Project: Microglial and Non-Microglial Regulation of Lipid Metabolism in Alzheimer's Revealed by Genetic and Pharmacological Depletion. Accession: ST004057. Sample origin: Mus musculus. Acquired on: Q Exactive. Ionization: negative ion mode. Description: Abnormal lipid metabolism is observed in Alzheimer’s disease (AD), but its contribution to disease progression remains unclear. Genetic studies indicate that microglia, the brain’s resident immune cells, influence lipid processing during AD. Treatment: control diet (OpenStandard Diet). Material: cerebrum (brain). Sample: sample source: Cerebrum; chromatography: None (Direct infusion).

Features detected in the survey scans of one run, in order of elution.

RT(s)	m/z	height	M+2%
155	735.451	1.6e4	-
155	943.539	1.5e4	-
155	593.407	1.3e4	-
155	820.948	1.2e4	-
155	795.442	1.1e4	-
155	613.539	1.1e4	-
155	551.954	1.0e4	-
155	662.385	1.0e4	-
155	728.511	9.3e3	-
155	842.503	9.1e3	-
155	758.933	9.0e3	-
155	721.335	8.8e3	-
155	723.278	7.6e3	-
155	651.405	6.8e3	-
155	761.993	3.4e4	-
155	748.985	2.9e4	-
155	747.476	2.4e4	-
155	905.619	2.3e4	-
155	722.451	2.0e4	-
155	784.985	1.8e4	-
155	739.380	1.7e4	-
155	892.616	1.5e4	-
155	807.535	1.3e4	-
155	831.536	1.2e4	-
155	843.592	1.2e4	-
155	779.477	1.2e4	-
155	711.475	1.1e4	-
155	861.592	1.1e4	-
155	724.430	1.0e4	-
155	779.576	1.0e4	-
155	556.965	1.0e4	-
155	892.532	1.0e4	-
155	627.281	9.4e3	-
155	759.477	9.1e3	-
156	777.561	1.2e4	-
156	761.949	8.4e3	-
156	656.941	7.8e3	-
157	802.557	2.5e4	-
157	768.529	2.4e4	-
157	659.399	7.3e3	-
158	632.328	2.9e4	-
158	559.471	2.6e4	-
158	587.502	2.6e4	-
158	764.521	2.5e4	-
158	688.480	2.4e4	-
158	718.464	2.3e4	-
158	722.512	2.2e4	-
158	705.408	2.1e4	-
158	578.068	2.1e4	-
158	749.530	2.0e4	-
158	669.456	2.0e4	-
158	691.425	2.0e4	-
158	842.588	2.0e4	-
158	581.513	1.9e4	-
158	727.545	1.8e4	-
158	772.986	1.8e4	-
158	553.209	1.6e4	-
158	819.515	1.5e4	-
158	576.071	1.5e4	-
158	555.440	1.4e4	-
158	601.321	1.4e4	-
158	783.464	1.2e4	-
158	922.850	1.2e4	-
158	973.548	1.1e4	-
158	573.362	1.1e4	-
158	599.341	1.1e4	-
158	710.372	1.0e4	-
158	789.476	1.0e4	-
158	968.845	9.3e3	-
158	743.540	8.6e3	-
158	733.413	8.4e3	-
158	558.337	7.4e3	-
158	571.383	1.2e4	-
159	681.471	9.1e3	-
160	565.437	1.7e4	-
160	825.929	1.5e4	-
160	702.963	1.4e4	-
160	609.356	1.3e4	-
160	724.945	1.2e4	-
160	822.525	1.2e4	-
160	565.330	1.2e4	-
160	653.382	1.1e4	-
160	834.946	1.1e4	-
160	581.273	9.6e3	-
160	721.461	9.0e3	-
160	874.605	8.2e3	-
160	606.961	7.8e3	-
160	719.423	7.6e3	-
160	631.370	2.0e4	-
160	751.503	1.1e4	-
160	758.968	1.1e4	-
160	908.922	7.9e3	-
161	616.360	1.2e4	-
161	649.406	9.5e3	-
161	685.515	8.8e3	-
161	702.513	3.4e4	-
161	780.516	3.3e4	-
161	620.918	1.8e4	-
161	876.585	1.1e4	-
161	609.287	1.1e4	-
161	875.926	1.0e4	-
161	593.179	8.6e3	-
162	688.390	3.4e4	-
162	983.843	3.4e4	-
162	572.429	3.2e4	-
162	879.498	3.0e4	-
162	751.001	3.0e4	-
162	630.376	2.7e4	-
162	886.604	2.2e4	-
162	591.476	2.1e4	-
162	725.993	2.1e4	-
162	709.941	1.9e4	-
162	674.396	1.9e4	-
162	585.363	1.8e4	-
162	864.566	1.7e4	-
162	678.402	1.6e4	-
162	732.479	1.6e4	-
162	808.568	1.6e4	-
162	750.480	1.4e4	-
162	749.433	1.4e4	-
162	782.432	1.4e4	-
162	623.465	1.3e4	-
162	785.487	1.3e4	-
162	888.479	1.3e4	-
162	639.461	1.1e4	-
162	721.335	1.1e4	-
162	862.556	9.8e3	-
162	912.564	8.3e3	-
162	603.440	8.2e3	-
162	718.958	8.1e3	-
162	589.460	7.6e3	-
162	591.461	7.2e3	-
162	856.928	1.2e4	-
163	650.401	2.8e4	-
163	770.950	1.9e4	-
163	724.945	1.4e4	-
163	680.954	1.2e4	-
163	787.566	1.2e4	-
163	886.938	1.0e4	-
163	622.956	9.7e3	-
163	572.959	9.0e3	-
163	597.426	8.0e3	-
163	557.455	1.3e4	-
163	710.970	1.2e4	-
164	769.532	9.4e3	-
165	571.109	1.2e4	-
166	642.944	3.4e4	-
166	812.540	3.2e4	-
166	906.631	2.8e4	-
166	727.507	2.7e4	-
166	973.835	2.4e4	-
166	725.489	2.4e4	-
166	784.483	2.3e4	-
166	709.368	2.2e4	-
166	601.360	2.1e4	-
166	699.494	2.1e4	-
166	726.499	2.0e4	-
166	617.945	2.0e4	-
166	768.528	1.9e4	-
166	712.483	1.8e4	-
166	842.930	1.7e4	-
166	734.469	1.5e4	-
166	790.937	1.4e4	-
166	795.515	1.3e4	-
166	803.561	1.3e4	-
166	660.446	1.2e4	-
166	740.940	1.2e4	-
166	651.405	1.2e4	-
166	664.425	1.2e4	-
166	808.930	1.2e4	-
166	722.467	1.2e4	-
166	843.592	1.1e4	-
166	610.280	1.1e4	-
166	711.365	1.0e4	-
166	892.531	9.7e3	-
166	887.608	9.3e3	-
166	975.919	9.1e3	-
166	790.956	7.7e3	-
166	587.319	1.4e4	-
166	678.463	1.3e4	-
166	573.362	8.0e3	-
166	604.965	7.7e3	-
166	608.950	6.4e3	-
167	876.620	9.6e3	-
167	696.415	8.7e3	-
167	970.840	6.7e3	-
167	789.475	1.0e4	-
167	809.572	9.0e3	-
167	719.466	8.0e3	-
167	913.528	7.8e3	-
167	781.531	7.2e3	-
167	656.941	6.3e3	-
167	618.963	5.4e3	-
168	768.544	9.8e3	-
168	575.443	7.1e3	-
168	842.948	5.4e3	-
169	975.832	6.8e3	-
169	937.804	5.7e3	-
169	575.955	7.2e3	-
171	876.585	8.6e3	-
171	743.540	7.9e3	-
171	878.600	3.5e4	-
171	735.476	3.5e4	-
171	567.534	3.4e4	-
171	757.383	3.0e4	-
171	806.529	3.0e4	-
171	650.401	2.8e4	-
171	587.502	2.3e4	-
171	751.001	2.3e4	-
171	749.530	1.9e4	-
171	891.641	1.9e4	-
171	678.402	1.8e4	-
171	674.396	1.7e4	-
171	564.534	1.7e4	-
171	601.321	1.6e4	-
171	925.923	1.6e4	-
171	721.335	1.5e4	-
171	710.468	1.4e4	-
171	721.500	1.4e4	-
171	585.377	1.1e4	-
171	575.945	1.1e4	-
171	758.969	1.1e4	-
171	670.957	1.0e4	-
171	605.455	9.9e3	-
171	573.433	9.4e3	-
171	555.440	9.0e3	-
171	604.965	8.7e3	-
171	723.514	8.3e3	-
171	558.337	8.0e3	-
171	596.470	7.8e3	-
171	973.548	7.6e3	-
171	670.460	7.4e3	-
171	801.545	6.9e3	-
171	589.460	6.8e3	-
172	761.993	3.3e4	-
172	773.491	2.2e4	-
172	760.485	2.2e4	-
172	684.539	2.2e4	-
172	850.548	1.8e4	-
172	936.838	1.7e4	-
172	836.576	1.6e4	-
172	728.557	1.5e4	-
172	685.515	1.3e4	-
172	639.460	1.1e4	-
172	816.857	1.1e4	-
172	861.592	1.1e4	-
172	812.578	1.1e4	-
172	838.540	9.8e3	-
172	830.589	8.9e3	-
172	758.495	8.2e3	-
172	659.400	7.8e3	-
173	788.525	1.5e4	-
173	782.432	9.2e3	-
175	785.488	9.8e3	-
175	758.468	9.6e3	-
175	610.450	7.3e3	-
175	655.440	7.0e3	-
175	623.296	6.6e3	-
175	662.384	6.4e3	-
175	710.949	2.2e4	-
175	581.513	2.1e4	-
175	888.479	2.0e4	-
175	598.358	1.8e4	-
175	772.396	1.6e4	-
175	633.331	1.6e4	-
175	604.324	1.4e4	-
175	660.387	1.4e4	-
175	553.278	1.4e4	-
175	710.467	1.3e4	-
175	812.443	1.1e4	-
175	913.528	1.1e4	-
175	859.471	1.1e4	-
175	614.462	1.1e4	-
175	807.535	1.1e4	-
175	730.545	1.0e4	-
175	588.348	9.9e3	-
175	560.453	9.1e3	-
175	591.461	8.5e3	-
175	729.455	8.0e3	-
175	566.521	7.7e3	-
175	572.959	7.4e3	-
175	601.950	7.3e3	-
175	637.445	6.4e3	-
175	656.941	5.7e3	-
176	571.109	1.1e4	-
177	704.405	5.1e3	-
179	593.492	5.2e3	-
179	747.477	2.4e4	-
179	831.535	1.4e4	-
179	819.515	1.2e4	-
179	786.391	1.1e4	-
179	869.951	8.6e3	-
179	720.953	7.9e3	-
179	655.549	7.7e3	-
179	600.944	6.7e3	-
180	749.993	3.2e4	-
180	808.511	3.2e4	-
180	736.483	3.1e4	-
180	806.495	3.0e4	-
180	709.368	3.0e4	-
180	812.542	2.8e4	-
180	821.514	2.6e4	-
180	886.604	2.6e4	-
180	910.550	2.3e4	-
180	792.935	2.3e4	-
180	742.938	2.2e4	-
180	872.839	2.2e4	-
180	842.588	2.1e4	-
180	760.484	2.0e4	-
180	739.438	2.0e4	-
180	772.985	1.8e4	-
180	802.956	1.7e4	-
180	746.485	1.7e4	-
180	821.543	1.1e4	-
180	647.463	1.1e4	-
180	666.441	8.5e3	-
180	824.938	7.4e3	-
181	906.632	3.5e4	-
181	580.270	3.3e4	-
181	834.582	3.3e4	-
181	772.526	3.2e4	-
181	695.412	3.2e4	-
181	814.558	2.8e4	-
181	699.494	2.7e4	-
181	692.940	2.6e4	-
181	688.480	2.6e4	-
181	720.516	2.5e4	-
181	941.802	2.5e4	-
181	722.451	2.5e4	-
181	860.589	2.5e4	-
181	806.544	2.5e4	-
181	805.519	2.4e4	-
181	603.373	2.3e4	-
181	664.346	2.3e4	-
181	742.537	2.2e4	-
181	861.943	2.2e4	-
181	862.604	2.1e4	-
181	776.506	2.0e4	-
181	812.578	2.0e4	-
181	675.939	1.9e4	-
181	759.465	1.9e4	-
181	659.548	1.9e4	-
181	936.838	1.9e4	-
181	553.208	1.9e4	-
181	879.604	1.8e4	-
181	816.529	1.8e4	-
181	940.827	1.8e4	-
181	709.941	1.8e4	-
181	808.568	1.7e4	-
181	721.281	1.7e4	-
181	724.430	1.7e4	-
181	559.471	1.6e4	-
181	616.359	1.5e4	-
181	858.925	1.5e4	-
181	795.515	1.5e4	-
181	719.284	1.5e4	-
181	851.524	1.4e4	-
181	826.548	1.4e4	-
181	739.379	1.4e4	-
181	968.845	1.4e4	-
181	794.568	1.4e4	-
181	555.205	1.4e4	-
181	736.438	1.4e4	-
181	681.471	1.3e4	-
181	843.592	1.3e4	-
181	754.573	1.2e4	-
181	856.568	1.1e4	-
181	783.464	1.1e4	-
181	613.539	1.1e4	-
181	656.399	1.0e4	-
181	670.957	1.0e4	-
181	876.620	9.5e3	-
181	649.406	9.5e3	-
181	683.471	8.8e3	-
181	680.955	8.5e3	-
181	621.450	8.3e3	-
181	572.959	8.2e3	-
181	761.949	7.7e3	-
181	722.467	7.4e3	-
181	581.513	1.9e4	-
181	894.941	1.5e4	-
181	564.534	1.5e4	-
181	759.937	1.3e4	-
181	838.539	1.2e4	-
181	559.346	9.3e3	-
182	761.993	3.2e4	-
182	863.562	3.1e4	-
182	797.530	3.1e4	-
182	749.493	3.0e4	-
182	812.533	2.9e4	-
182	739.001	2.8e4	-
182	747.978	2.6e4	-
182	751.001	2.6e4	-
182	576.952	2.5e4	-
182	769.500	2.5e4	-
182	802.558	2.2e4	-
182	591.182	2.2e4	-
182	786.563	2.0e4	-
182	722.511	1.9e4	-
182	734.970	1.8e4	-
